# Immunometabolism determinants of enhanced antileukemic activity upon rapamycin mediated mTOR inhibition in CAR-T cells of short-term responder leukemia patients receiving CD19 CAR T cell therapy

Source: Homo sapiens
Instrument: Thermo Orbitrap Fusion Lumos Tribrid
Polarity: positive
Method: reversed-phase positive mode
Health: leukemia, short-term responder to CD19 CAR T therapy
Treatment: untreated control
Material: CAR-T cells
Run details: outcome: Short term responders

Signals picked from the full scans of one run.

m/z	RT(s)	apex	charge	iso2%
102.9702	319	6.1e5	-	-
167.1092	319	4.9e5	-	-
139.0754	319	3.6e5	-	-
137.1325	320	6.8e5	-	-
167.0716	320	5.5e5	-	-
646.0351	320	5.4e5	-	-
118.9426	321	2.2e6	-	-
126.9505	323	4.0e5	-	-
118.0863	324	1.1e6	-	-
125.9862	325	9.1e5	-	-
107.9504	326	5.2e5	-	-
102.9702	327	7.1e5	-	-
128.0192	327	4.7e5	-	-
107.9504	329	5.1e5	-	-
143.9590	332	3.8e5	-	-
140.9821	332	3.2e5	-	-
123.0804	332	4.6e5	-	-
126.9505	332	4.0e5	-	-
138.9860	334	4.1e5	-	-
102.9702	335	7.2e5	-	-
137.1325	335	6.2e5	-	-
126.9505	336	3.7e5	-	-
153.1274	337	1.1e6	-	-
107.9504	338	5.2e5	-	-
137.1325	340	6.3e5	-	-
113.9639	340	1.8e6	-	-
126.9505	341	4.3e5	-	-
128.9508	341	7.2e5	-	-
123.0804	341	4.4e5	-	-
128.0192	342	5.0e5	-	-
137.1325	343	6.3e5	-	-
281.0509	343	5.6e5	-	-
107.9504	343	5.1e5	-	-
139.9633	343	4.5e5	-	-
481.8170	343	3.4e5	1	-
184.9856	344	9.3e5	1	-
143.9590	344	5.3e5	-	-
467.8009	344	4.5e5	1	-
161.9695	344	4.4e5	-	-
143.9590	346	5.2e5	-	-
